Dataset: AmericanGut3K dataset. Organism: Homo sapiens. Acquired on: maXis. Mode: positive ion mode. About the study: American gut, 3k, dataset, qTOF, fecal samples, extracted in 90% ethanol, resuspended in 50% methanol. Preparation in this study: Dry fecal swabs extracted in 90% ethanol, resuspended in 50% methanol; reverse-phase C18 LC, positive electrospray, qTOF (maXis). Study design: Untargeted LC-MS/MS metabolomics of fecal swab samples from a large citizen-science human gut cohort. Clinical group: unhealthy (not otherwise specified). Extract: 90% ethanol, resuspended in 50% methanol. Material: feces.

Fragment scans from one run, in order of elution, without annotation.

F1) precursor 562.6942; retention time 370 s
m/z rel_int
85.103 40
87.046 18
89.061 69
121.066 40
133.087 100
165.090 21
177.113 50
221.140 28
227.198 27
247.208 34

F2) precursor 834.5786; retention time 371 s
m/z rel_int
89.061 10
133.087 11
177.111 4
227.202 100
228.205 12
639.356 2
817.553 6
832.543 7
833.048 6
834.579 89

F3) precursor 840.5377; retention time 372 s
m/z rel_int
133.087 2
227.201 6
228.206 3
639.358 2
836.576 2
837.504 8
837.582 2
838.008 6
838.498 4
840.537 100

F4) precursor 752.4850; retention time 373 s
m/z rel_int
89.060 1
227.201 3
228.205 3
229.207 2
551.303 3
749.448 5
749.952 4
750.453 2
752.485 100

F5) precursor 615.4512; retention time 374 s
m/z rel_int
89.061 5
133.086 6
177.113 3
227.201 100
228.204 15
597.421 16
598.424 6
615.451 20

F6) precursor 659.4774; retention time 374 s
m/z rel_int
89.061 5
133.087 7
177.112 3
227.201 100
228.205 15
641.449 9
642.448 4
659.478 15

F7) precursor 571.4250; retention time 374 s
m/z rel_int
89.060 4
133.087 5
177.114 2
227.202 100
228.205 17
553.395 15
554.400 5
571.425 8

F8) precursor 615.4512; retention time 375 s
m/z rel_int
89.061 4
133.087 6
177.113 3
227.201 100
228.205 15
229.208 2
597.422 17
598.424 6
615.452 20

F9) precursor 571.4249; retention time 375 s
m/z rel_int
89.061 4
133.087 4
227.202 100
228.204 14
553.396 15
554.398 4
571.425 9

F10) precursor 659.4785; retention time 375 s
m/z rel_int
89.061 5
133.087 7
177.113 3
227.202 100
228.205 16
641.447 12
642.451 4
659.478 19

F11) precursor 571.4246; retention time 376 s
m/z rel_int
89.061 3
133.087 4
177.112 2
227.201 100
228.205 14
553.395 21
554.399 6
571.424 11

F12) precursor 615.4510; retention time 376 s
m/z rel_int
89.061 5
133.087 5
227.201 100
228.205 15
597.421 12
598.423 4
615.450 13

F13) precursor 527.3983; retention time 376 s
m/z rel_int
89.061 4
133.087 3
227.201 100
228.205 16
509.369 16
510.372 5
527.398 5

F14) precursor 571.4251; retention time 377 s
m/z rel_int
89.061 4
133.087 4
177.113 2
227.201 100
228.205 16
553.395 14
554.399 4
571.424 9

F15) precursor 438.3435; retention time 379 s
m/z rel_int
227.202 100
228.205 18
229.208 3
421.316 13
422.322 4
438.344 4

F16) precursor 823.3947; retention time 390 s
m/z rel_int
133.087 25
177.117 13
523.304 16
583.319 13
643.346 15
703.360 11
763.433 15
820.600 12
821.497 19
823.405 100

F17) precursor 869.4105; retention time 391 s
m/z rel_int
427.285 10
442.755 9
509.288 12
747.378 15
807.422 11
809.392 45
810.409 13
867.410 23
867.450 22
869.414 100

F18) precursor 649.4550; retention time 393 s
m/z rel_int
85.101 10
89.061 18
133.090 15
149.099 11
325.270 10
531.315 13
591.304 12
646.406 12
647.392 11
649.446 100

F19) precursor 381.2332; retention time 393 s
m/z rel_int
85.100 59
95.083 59
109.084 74
123.119 62
125.097 67
133.105 98
193.108 71
197.194 59
321.206 100
323.078 90

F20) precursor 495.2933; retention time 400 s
m/z rel_int
109.102 13
121.067 6
149.134 8
326.280 5
375.243 15
376.250 10
435.264 10
493.277 7
493.308 7
495.290 100

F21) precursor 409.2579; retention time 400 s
m/z rel_int
86.097 9
133.086 10
199.172 10
209.082 10
211.149 9
322.209 9
337.894 13
343.220 12
349.236 18
409.262 100

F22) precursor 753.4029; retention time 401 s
m/z rel_int
325.275 13
633.357 20
691.402 15
693.386 17
694.381 15
749.467 36
750.467 44
751.421 22
751.487 17
753.402 100

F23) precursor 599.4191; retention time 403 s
m/z rel_int
81.072 3
89.060 3
107.087 4
133.087 4
171.145 4
215.131 4
227.201 100
228.203 28
255.234 5
599.419 18

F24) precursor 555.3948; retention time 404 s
m/z rel_int
89.061 5
133.088 5
177.114 2
227.203 100
228.203 18
231.212 3
255.235 7
552.857 3
553.301 12
555.390 14

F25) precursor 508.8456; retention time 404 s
m/z rel_int
89.061 9
177.113 15
227.201 100
254.143 15
255.232 68
256.234 20
267.874 8
377.218 10
500.330 10
507.291 29

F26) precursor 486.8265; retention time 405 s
m/z rel_int
89.061 12
133.087 13
167.112 8
177.114 6
242.099 5
255.232 100
256.237 21
305.272 5
478.315 5
485.278 28

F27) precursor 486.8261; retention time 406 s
m/z rel_int
89.060 9
95.089 5
133.085 10
135.120 7
144.079 6
149.134 6
255.233 100
256.241 13
413.253 6
485.277 40

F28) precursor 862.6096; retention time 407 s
m/z rel_int
87.044 4
89.062 7
133.087 12
177.117 5
255.233 100
256.238 19
257.241 2
845.608 3
860.549 2
862.610 37

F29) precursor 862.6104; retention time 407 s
m/z rel_int
89.061 8
133.087 8
177.114 3
255.233 100
256.234 16
862.608 34

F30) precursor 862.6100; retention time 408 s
m/z rel_int
89.061 5
133.086 5
177.113 4
255.233 100
256.238 18
845.577 2
862.611 38

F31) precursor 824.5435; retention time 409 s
m/z rel_int
255.230 4
256.236 5
595.331 2
820.587 4
821.584 2
824.544 100

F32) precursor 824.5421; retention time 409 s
m/z rel_int
255.233 4
256.236 2
595.328 3
596.342 2
820.584 3
821.579 2
822.568 2
824.542 100

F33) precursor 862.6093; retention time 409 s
m/z rel_int
89.061 4
133.087 8
177.113 2
255.233 100
256.235 12
257.239 3
299.255 3
845.587 5
860.489 2
862.610 40

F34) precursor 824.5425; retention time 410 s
m/z rel_int
133.087 2
255.233 5
256.236 5
257.238 1
595.328 3
820.592 4
824.543 100

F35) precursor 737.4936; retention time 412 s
m/z rel_int
735.486 100
737.494 10

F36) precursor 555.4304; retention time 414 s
m/z rel_int
89.061 4
133.086 3
255.233 100
256.236 22
257.240 3
537.400 15
538.404 5
555.430 5

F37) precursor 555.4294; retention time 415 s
m/z rel_int
89.061 2
133.088 3
255.233 100
256.236 16
537.399 13
538.400 4
555.430 7

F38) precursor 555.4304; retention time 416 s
m/z rel_int
133.087 3
255.233 100
256.237 15
537.399 14
538.405 4
555.429 6

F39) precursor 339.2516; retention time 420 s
m/z rel_int
81.066 6
132.109 10
208.091 7
265.252 13
284.104 6
301.133 6
331.101 5
337.245 9
339.256 100

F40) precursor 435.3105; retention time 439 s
m/z rel_int
89.060 15
96.088 11
98.985 100
228.200 11
266.853 11
267.177 10
328.158 12
348.049 15
377.262 14
435.309 89

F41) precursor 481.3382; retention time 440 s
m/z rel_int
89.060 20
107.074 5
131.073 5
133.085 37
168.107 7
177.114 20
283.167 5
283.264 100
284.271 25
479.337 14

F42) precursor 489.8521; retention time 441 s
m/z rel_int
122.104 9
133.089 16
171.139 15
178.112 9
179.120 10
249.049 13
283.262 100
455.338 11
487.360 11
488.306 13

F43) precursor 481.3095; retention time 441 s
m/z rel_int
89.062 9
133.087 8
134.092 3
177.115 4
221.138 3
239.239 4
283.264 52
284.268 10
479.330 5
481.307 100

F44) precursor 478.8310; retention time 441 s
m/z rel_int
81.069 7
89.064 14
133.088 22
166.090 10
177.112 15
239.230 15
283.265 100
284.270 37
470.839 8
477.319 8

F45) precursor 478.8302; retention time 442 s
m/z rel_int
89.061 8
133.087 14
168.111 6
184.142 5
188.088 5
223.161 6
233.074 6
283.265 100
284.271 20
331.172 6

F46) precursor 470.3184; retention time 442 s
m/z rel_int
83.089 7
85.101 7
133.092 9
175.101 7
224.112 11
239.248 7
283.262 100
284.266 14
351.216 7
467.267 8

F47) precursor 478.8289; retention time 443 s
m/z rel_int
95.088 8
137.138 7
177.112 14
221.145 8
283.210 7
283.264 100
284.269 50
285.267 14
458.045 8
471.327 10

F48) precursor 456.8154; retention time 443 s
m/z rel_int
87.043 26
89.063 17
90.983 9
133.085 12
145.104 9
221.082 9
283.263 100
284.261 13
307.280 10
390.283 9

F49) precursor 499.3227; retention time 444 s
m/z rel_int
89.059 3
199.176 6
283.266 24
284.271 8
319.309 3
373.731 4
492.330 5
497.279 4
497.325 4
499.326 100

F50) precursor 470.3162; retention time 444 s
m/z rel_int
111.117 12
144.079 13
159.092 14
171.141 12
282.814 13
283.265 100
287.275 11
330.189 13
357.166 11
470.320 17

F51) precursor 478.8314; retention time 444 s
m/z rel_int
81.063 8
139.057 9
177.112 13
255.137 9
255.233 43
283.266 100
284.271 23
389.233 9
435.083 8
451.175 10

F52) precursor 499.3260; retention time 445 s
m/z rel_int
133.088 2
232.131 3
239.135 2
261.257 3
283.265 13
284.261 4
377.786 2
496.319 3
497.352 2
499.325 100

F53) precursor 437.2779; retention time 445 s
m/z rel_int
89.061 14
98.984 57
155.101 15
177.110 8
221.138 13
239.225 8
283.261 33
284.267 10
377.265 12
437.283 100

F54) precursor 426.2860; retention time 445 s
m/z rel_int
109.104 26
114.140 30
119.087 20
167.108 54
181.196 22
283.265 100
284.274 28
285.815 21
289.219 24
400.375 22

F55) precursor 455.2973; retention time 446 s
m/z rel_int
113.120 43
185.047 62
239.241 75
255.208 69
283.263 100
284.267 43
301.240 57
452.522 43
453.320 52
453.358 52

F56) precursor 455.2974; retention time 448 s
m/z rel_int
135.082 5
141.133 7
166.945 5
197.899 5
262.052 8
317.068 4
413.212 8
425.339 5
436.787 5
455.300 100

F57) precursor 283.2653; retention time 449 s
m/z rel_int
135.113 7
160.103 6
184.206 8
199.098 11
232.915 6
241.886 8
248.242 8
250.140 12
265.259 7
283.267 100

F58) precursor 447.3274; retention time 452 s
m/z rel_int
143.104 10
183.177 18
255.222 9
281.149 10
283.262 100
284.267 16
285.263 11
306.775 12
427.353 8
445.238 11

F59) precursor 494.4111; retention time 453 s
m/z rel_int
191.189 5
247.215 5
283.264 100
284.266 46
297.288 4
430.155 4
477.370 9
478.381 7
479.226 4
494.408 11

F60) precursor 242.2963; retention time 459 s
m/z rel_int
113.136 48
131.842 67
228.900 100

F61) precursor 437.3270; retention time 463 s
m/z rel_int
81.072 4
83.086 5
98.986 47
157.129 5
236.067 3
285.272 3
297.150 4
378.291 5
379.218 3
437.323 100

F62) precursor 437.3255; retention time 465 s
m/z rel_int
98.962 2
98.985 31
116.999 2
182.894 2
267.168 3
318.203 2
377.274 2
435.292 3
435.355 3
437.325 100

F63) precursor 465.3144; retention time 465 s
m/z rel_int
149.134 21
208.139 21
239.148 52
255.232 20
267.091 20
269.247 21
339.129 23
351.102 21
405.295 100
406.284 27

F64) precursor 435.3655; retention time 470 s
m/z rel_int
97.067 6
98.986 100
100.990 5
137.132 4
239.239 4
283.271 4
351.246 4
357.334 6
360.281 6
419.335 6

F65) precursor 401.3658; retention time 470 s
m/z rel_int
75.996 14
109.103 100
110.106 11
127.114 16
134.098 12
237.806 10
283.272 12
383.347 14
384.363 9
399.273 10

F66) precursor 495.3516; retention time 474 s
m/z rel_int
87.045 8
89.061 10
90.062 6
133.085 10
171.139 8
177.114 25
221.141 14
311.297 100
312.297 18
425.287 7

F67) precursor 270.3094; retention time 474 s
m/z rel_int
260.869 100

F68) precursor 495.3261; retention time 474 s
m/z rel_int
89.062 9
133.086 10
177.113 7
199.123 4
219.129 3
221.137 3
267.270 3
311.295 64
312.303 16
495.322 100

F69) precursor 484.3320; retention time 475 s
m/z rel_int
87.047 8
122.069 9
124.121 8
133.094 8
177.111 16
188.098 8
267.283 13
311.297 100
312.298 20
481.358 18

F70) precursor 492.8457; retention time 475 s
m/z rel_int
83.087 12
89.062 10
111.119 8
133.086 36
146.095 11
171.141 8
177.116 10
246.204 9
311.294 100
312.300 27

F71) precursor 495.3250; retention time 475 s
m/z rel_int
89.061 9
133.085 3
177.114 3
267.171 2
267.267 7
311.296 38
312.301 8
484.328 2
493.338 3
495.325 100

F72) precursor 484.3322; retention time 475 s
m/z rel_int
89.058 20
133.084 17
254.143 17
267.271 42
311.297 100
312.296 74
313.275 17
475.409 19
482.481 26
484.329 16

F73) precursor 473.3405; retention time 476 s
m/z rel_int
89.061 37
133.087 34
221.144 14
227.197 10
267.274 10
311.295 100
312.302 17
313.298 11
457.284 10
471.327 34

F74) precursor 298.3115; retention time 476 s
m/z rel_int
113.061 6
156.939 10
172.176 8
192.092 8
219.177 8
256.266 77
257.272 15
258.274 7
283.167 8
298.313 100

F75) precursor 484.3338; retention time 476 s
m/z rel_int
85.030 11
171.132 8
173.158 9
284.814 9
309.302 9
311.296 100
312.299 33
365.769 8
481.267 9
482.384 8

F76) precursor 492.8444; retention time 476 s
m/z rel_int
89.062 15
90.066 6
98.988 9
99.123 8
107.071 9
133.086 26
267.271 7
311.295 100
312.309 11
373.314 7

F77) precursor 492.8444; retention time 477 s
m/z rel_int
89.059 45
117.092 20
131.078 30
166.089 19
205.022 17
221.150 23
283.178 26
311.299 100
312.296 19
492.845 21

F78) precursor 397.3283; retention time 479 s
m/z rel_int
145.052 6
193.161 5
278.834 6
380.179 9
395.208 9
397.332 100

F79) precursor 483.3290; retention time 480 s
m/z rel_int
81.034 6
151.118 5
178.996 5
216.184 7
311.295 30
341.307 5
480.555 8
481.354 9
481.543 5
483.332 100

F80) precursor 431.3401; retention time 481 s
m/z rel_int
87.046 11
97.099 10
98.987 31
155.095 11
166.084 10
205.075 10
311.292 100
312.294 21
390.812 10
429.283 17

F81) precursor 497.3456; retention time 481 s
m/z rel_int
98.988 2
193.126 2
320.082 2
431.758 2
435.357 2
457.338 2
469.797 2
494.565 13
495.568 3
497.347 100

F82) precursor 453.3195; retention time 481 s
m/z rel_int
87.046 11
98.987 12
111.039 5
201.973 7
223.080 6
311.296 23
435.366 13
451.299 6
451.808 7
453.322 100

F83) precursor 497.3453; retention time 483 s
m/z rel_int
144.107 2
203.125 2
210.112 2
227.202 2
231.083 2
312.289 2
483.373 3
494.552 9
495.564 5
497.342 100

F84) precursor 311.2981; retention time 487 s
m/z rel_int
81.072 5
88.073 6
115.075 5
137.135 6
171.045 5
175.134 4
245.225 7
270.279 11
309.302 7
311.294 100

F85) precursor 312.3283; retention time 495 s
m/z rel_int
85.105 6
153.180 5
162.137 6
217.114 8
237.115 5
270.288 5
271.166 6
271.280 5
272.884 6
312.328 100

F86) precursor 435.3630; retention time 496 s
m/z rel_int
98.985 100
116.997 6
118.992 4
178.992 7
197.012 4
213.013 4
247.016 5
267.173 13
311.295 11
433.295 7

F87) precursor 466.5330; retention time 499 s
m/z rel_int
111.115 10
133.088 11
139.074 8
165.162 10
189.164 9
239.152 14
272.147 7
356.078 9
360.102 10
466.538 100

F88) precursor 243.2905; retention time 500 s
m/z rel_int
85.085 36
85.101 100
190.080 29

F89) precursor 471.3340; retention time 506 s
m/z rel_int
125.071 15
173.036 17
249.066 52
305.132 50
361.196 100
362.197 44
416.225 16
417.257 58
418.259 18
471.328 83

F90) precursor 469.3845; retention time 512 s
m/z rel_int
177.092 8
262.806 7
292.165 7
429.169 7
466.381 10
466.532 49
467.342 9
467.436 7
467.540 40
469.386 100

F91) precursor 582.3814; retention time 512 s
m/z rel_int
103.040 42
115.115 100
185.133 43
206.139 45
215.153 55
243.174 92
290.732 53
300.312 41
311.302 61
579.424 49

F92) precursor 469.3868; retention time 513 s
m/z rel_int
83.085 4
217.095 3
289.171 5
381.370 3
466.535 43
467.247 4
467.341 18
467.496 4
467.537 32
469.389 100

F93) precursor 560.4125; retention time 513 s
m/z rel_int
86.058 23
117.090 100
173.151 16
175.131 25
222.115 13
311.294 14
349.253 17
407.296 14
557.442 70
558.446 44

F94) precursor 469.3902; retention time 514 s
m/z rel_int
230.252 12
232.144 10
346.027 10
382.833 10
466.481 12
466.535 100
467.266 9
467.332 10
467.542 43
469.387 87

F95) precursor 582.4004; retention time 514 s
m/z rel_int
115.111 18
261.707 11
303.200 13
330.238 19
474.741 11
539.040 14
572.910 15
579.930 12
580.054 17
582.397 100

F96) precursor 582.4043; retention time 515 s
m/z rel_int
87.047 10
117.094 10
283.260 15
311.294 11
432.294 11
459.345 11
505.329 11
571.397 11
580.881 12
582.404 100

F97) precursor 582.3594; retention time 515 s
m/z rel_int
87.046 100
107.971 49
140.070 49
196.133 49
214.156 59
233.171 46
240.887 83
285.101 54
311.307 49
580.519 51

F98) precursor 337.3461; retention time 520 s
m/z rel_int
81.071 32
83.085 26
127.148 20
139.078 22
149.134 21
206.206 36
268.262 20
308.900 25
319.342 14
337.350 100

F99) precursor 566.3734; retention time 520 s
m/z rel_int
117.055 11
137.099 16
227.202 27
282.283 17
309.323 18
310.302 24
457.280 11
563.326 12
564.563 14
566.370 100

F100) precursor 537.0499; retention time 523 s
m/z rel_int
87.046 12
117.092 17
225.236 14
244.148 13
281.292 14
282.279 100
283.292 16
299.303 20
300.310 14
349.094 15

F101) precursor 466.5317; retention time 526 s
m/z rel_int
121.103 7
135.119 6
229.035 6
239.153 6
242.287 8
304.840 12
321.826 7
361.255 8
387.105 6
466.538 100

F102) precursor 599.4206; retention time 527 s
m/z rel_int
87.045 43
115.112 16
117.091 17
173.155 26
175.131 16
233.177 24
261.172 16
429.272 17
596.389 26
597.435 100

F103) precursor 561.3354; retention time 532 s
m/z rel_int
253.269 9
281.299 25
282.280 98
283.284 17
299.303 14
309.329 10
310.312 100
441.250 9
559.390 42
559.513 12

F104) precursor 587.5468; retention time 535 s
m/z rel_int
101.062 5
117.092 12
146.113 6
189.122 8
558.015 7
584.561 13
585.423 8
585.470 10
585.520 5
587.549 100

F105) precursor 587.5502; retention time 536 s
m/z rel_int
87.046 7
117.087 6
130.920 4
175.145 4
229.228 4
291.197 4
331.948 4
501.299 4
586.049 11
587.553 100

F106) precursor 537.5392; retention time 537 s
m/z rel_int
182.918 10
209.063 11
275.186 12
281.292 13
282.279 100
283.290 11
284.298 10
421.235 11
477.285 11
537.534 29

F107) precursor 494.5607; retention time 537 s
m/z rel_int
98.987 12
136.061 5
199.149 5
267.169 11
269.289 5
284.166 5
450.330 6
478.490 5
492.543 14
494.568 100

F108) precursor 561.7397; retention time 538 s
m/z rel_int
186.124 6
282.280 89
283.286 8
299.305 12
309.325 9
310.311 100
311.314 12
327.340 16
559.371 11
559.511 5

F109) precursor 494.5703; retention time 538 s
m/z rel_int
98.984 20
101.098 7
213.995 5
267.171 13
291.164 5
434.260 5
435.367 13
454.338 6
492.130 6
494.567 100

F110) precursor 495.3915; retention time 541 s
m/z rel_int
98.987 36
99.061 27
267.177 56
291.832 43
433.296 27
435.350 42
448.367 34
492.308 28
493.232 100
493.545 38

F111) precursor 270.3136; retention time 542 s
m/z rel_int
83.085 6
85.098 4
86.106 11
109.103 5
155.033 5
184.886 3
185.159 4
227.221 4
229.128 5
270.318 100

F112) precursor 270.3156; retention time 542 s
m/z rel_int
95.087 7
123.124 5
132.061 7
137.043 6
210.997 3
254.066 4
270.318 100

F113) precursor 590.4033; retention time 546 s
m/z rel_int
117.089 6
160.108 5
310.306 9
475.188 5
505.322 6
587.316 8
587.490 6
587.545 100
588.386 10
588.549 66

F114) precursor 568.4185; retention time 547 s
m/z rel_int
281.296 11
282.279 100
283.283 18
299.304 15
309.328 16
310.311 93
311.316 17
327.336 12
565.566 76
566.571 45

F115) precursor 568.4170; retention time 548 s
m/z rel_int
281.297 14
282.281 94
283.283 14
299.306 23
309.326 15
310.312 100
311.314 29
327.339 27
565.569 83
566.571 47

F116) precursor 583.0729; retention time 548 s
m/z rel_int
117.092 100
186.128 20
215.146 37
240.883 19
244.170 29
273.186 19
580.262 24
580.389 58
580.546 22
580.899 37

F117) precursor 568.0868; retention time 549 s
m/z rel_int
281.298 13
282.280 100
283.286 21
299.307 21
309.329 19
310.311 78
311.315 26
327.339 18
565.566 73
566.571 32

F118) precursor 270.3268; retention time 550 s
m/z rel_int
97.099 83
146.022 100
223.201 69
231.126 69
